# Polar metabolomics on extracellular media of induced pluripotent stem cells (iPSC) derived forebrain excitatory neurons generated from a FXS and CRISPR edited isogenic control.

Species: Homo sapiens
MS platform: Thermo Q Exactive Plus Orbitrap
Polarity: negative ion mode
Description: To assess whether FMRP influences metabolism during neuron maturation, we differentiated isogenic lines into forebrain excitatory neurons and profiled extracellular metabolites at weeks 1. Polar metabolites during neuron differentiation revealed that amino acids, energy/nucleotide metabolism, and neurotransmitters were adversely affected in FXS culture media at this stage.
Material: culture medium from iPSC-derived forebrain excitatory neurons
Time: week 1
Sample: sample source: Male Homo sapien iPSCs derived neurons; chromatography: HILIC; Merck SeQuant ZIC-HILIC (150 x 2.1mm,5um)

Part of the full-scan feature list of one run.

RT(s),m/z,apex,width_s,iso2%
314,208.062,4.9e4,14,-
314,136.039,4.9e4,6,-
314,128.071,4.4e4,6,-
315,146.024,1.2e5,206,-
315,189.041,6.9e4,14,-
315,157.012,6.8e4,10,-
315,126.055,6.0e4,33,-
315,215.068,5.0e4,13,-
315,155.045,4.7e4,12,-
315,225.077,4.2e4,4,-
315,163.070,3.4e4,9,-
317,221.012,1.2e5,4,-
317,154.946,1.0e5,19,-
317,288.986,6.6e4,7,-
317,112.003,3.2e4,7,-
318,89.016,7.5e4,13,-
318,206.046,7.2e4,20,-
318,115.002,6.2e4,32,-
318,192.077,4.3e4,9,-
318,107.049,3.5e4,13,-
318,312.011,3.3e4,10,-
319,228.932,5.0e4,12,-
320,89.050,1.3e5,17,-
320,90.970,1.1e5,40,-
320,71.012,1.0e5,29,-
320,162.959,8.6e4,13,-
320,126.018,6.6e4,16,-
320,141.030,4.7e4,10,-
320,79.956,4.0e4,9,-
321,89.028,8.7e4,12,-
321,84.019,7.7e4,29,-
321,123.030,7.2e4,7,-
321,317.148,7.2e4,9,-
321,116.034,5.9e4,32,-
321,84.027,5.8e4,13,-
321,189.089,5.4e4,14,-
321,84.044,5.4e4,22,-
321,121.003,4.7e4,14,-
321,127.014,3.3e4,10,-
323,117.020,2.3e5,14,-
323,164.046,2.2e5,47,-
323,468.129,1.3e5,4,-
323,167.057,1.2e5,32,-
323,94.040,1.0e5,37,-
323,214.109,9.0e4,6,-
323,123.066,8.5e4,13,-
323,181.051,7.9e4,14,-
323,146.046,7.6e4,22,-
323,141.066,7.4e4,22,-
323,134.054,6.9e4,26,-
323,168.041,6.8e4,16,-
323,178.073,6.7e4,30,-
323,131.060,6.3e4,14,-
323,141.020,6.1e4,7,-
323,126.030,6.1e4,22,-
323,215.105,5.9e4,17,-
323,217.084,5.8e4,14,-
323,215.057,5.8e4,23,-
323,283.164,5.5e4,8,-
323,259.095,5.3e4,4,-
323,174.041,5.2e4,13,-
323,280.095,5.2e4,7,-
323,136.998,5.2e4,10,-
323,92.013,5.1e4,7,-
323,199.098,5.0e4,10,-
323,245.115,5.0e4,4,-
323,96.044,4.8e4,10,-
323,199.081,4.8e4,9,-
323,137.054,4.8e4,7,-
323,245.079,4.6e4,4,-
323,398.087,4.6e4,4,-
323,279.100,4.5e4,4,-
323,74.992,4.5e4,19,-
323,256.095,4.1e4,7,-
323,192.088,4.0e4,7,-
323,174.030,4.0e4,10,-
323,233.068,3.8e4,6,-
323,244.103,3.5e4,4,-
323,317.127,3.3e4,4,-
323,232.120,3.3e4,4,-
323,220.101,3.3e4,4,-
324,103.039,1.7e5,17,-
324,215.064,9.9e4,7,-
324,195.067,6.1e4,17,-
324,355.136,4.1e4,32,-
324,251.032,4.0e4,4,-
326,188.092,2.7e5,21,-
326,130.091,7.1e4,6,-
326,94.037,3.7e4,12,-
326,130.133,3.3e4,9,-
327,243.899,3.3e4,6,-
327,299.066,8.6e4,7,-
327,365.038,3.2e4,7,-
328,122.071,1.5e5,24,-
328,219.077,5.6e4,16,-
329,519.155,5.4e4,7,-
329,244.897,4.1e4,5,-
330,222.077,1.9e5,27,-
330,117.020,1.4e5,6,-
330,411.057,8.9e4,6,-
330,757.253,8.2e4,7,-
330,96.976,5.8e4,32,-
330,217.084,5.7e4,9,-
330,211.097,4.2e4,6,-
330,262.095,3.3e4,3,-
330,499.167,9.8e4,9,-
331,122.974,2.8e5,7,-
331,130.082,1.1e5,7,-
331,130.091,9.2e4,4,-
331,530.240,4.3e4,7,-
331,157.086,3.9e4,6,-
333,143.070,5.7e4,14,-
333,208.072,5.3e4,10,-
333,337.017,5.7e4,16,-
334,241.084,1.8e5,3,-
334,117.045,1.2e5,8,-
334,170.071,1.0e5,6,-
334,118.003,9.3e4,7,-
334,269.116,9.2e4,4,-
334,115.050,8.7e4,10,-
334,249.089,8.6e4,6,-
334,123.030,8.1e4,7,-
334,151.070,7.9e4,19,-
334,97.003,7.0e4,7,-
334,220.084,6.9e4,5,-
334,215.057,6.8e4,7,-
334,227.068,6.6e4,4,-
334,214.109,6.1e4,7,-
334,250.085,5.8e4,6,-
334,197.057,5.7e4,17,-
334,176.065,5.2e4,10,-
334,236.094,4.9e4,4,-
334,187.098,4.8e4,7,-
334,226.092,3.5e4,4,-
334,283.119,3.3e4,4,-
334,473.175,3.3e4,6,-
336,89.025,6.8e4,7,-
336,106.048,6.3e4,13,-
336,236.079,4.2e4,6,-
336,285.111,3.5e4,6,-
337,72.008,6.5e4,9,-
338,260.077,8.8e4,7,-
339,293.049,8.8e4,20,-
340,237.138,1.7e5,8,-
340,237.048,1.4e5,8,-
340,107.037,1.4e5,6,-
340,237.026,8.3e4,4,-
340,277.071,9.7e4,6,-
341,164.082,2.4e5,7,-
341,242.105,1.7e5,10,-
341,158.081,1.3e5,8,-
341,223.073,1.1e5,4,-
341,140.985,9.8e4,6,-
341,253.086,1.2e5,17,-
343,448.180,2.5e5,25,-
343,97.162,1.6e5,13,-
343,136.005,8.3e4,6,-
344,240.098,2.8e5,14,-
344,299.092,1.9e5,11,-
344,239.082,1.7e5,8,-
344,251.071,1.6e5,13,-
345,142.050,1.4e5,10,-
345,473.175,1.1e5,12,-
345,277.071,7.2e4,11,-
347,281.248,8.7e4,8,-
348,237.051,2.0e5,6,-
348,240.084,1.1e5,16,-
348,87.089,9.2e4,8,-
348,337.017,7.0e4,13,-
350,79.953,1.7e5,14,-
350,237.118,1.3e5,7,-
350,237.046,7.0e4,7,-
350,249.089,6.7e4,8,-
351,120.900,1.2e5,6,-
351,135.044,6.1e4,6,-
352,130.077,1.9e5,4,-
352,200.057,1.2e5,6,-
352,140.985,8.9e4,14,-
352,230.068,6.8e4,6,-
352,119.035,5.9e4,6,-
352,238.074,5.5e4,6,-
354,130.072,2.1e5,8,-
354,199.062,1.4e5,27,-
354,229.084,1.4e5,30,-
354,130.075,8.4e4,8,-
354,190.062,7.2e4,47,-
354,218.068,7.0e4,6,-
354,154.086,6.8e4,59,-
354,250.085,6.6e4,6,-
354,244.084,6.2e4,23,-
354,294.111,6.0e4,6,-
354,252.089,5.7e4,6,-
354,503.193,4.9e4,9,-
354,227.094,4.9e4,6,-
354,239.068,4.7e4,4,-
355,130.101,2.5e5,6,-
355,130.095,1.6e5,14,-
355,191.093,1.5e5,27,-
355,154.057,1.4e5,13,-
355,203.057,9.7e4,66,-
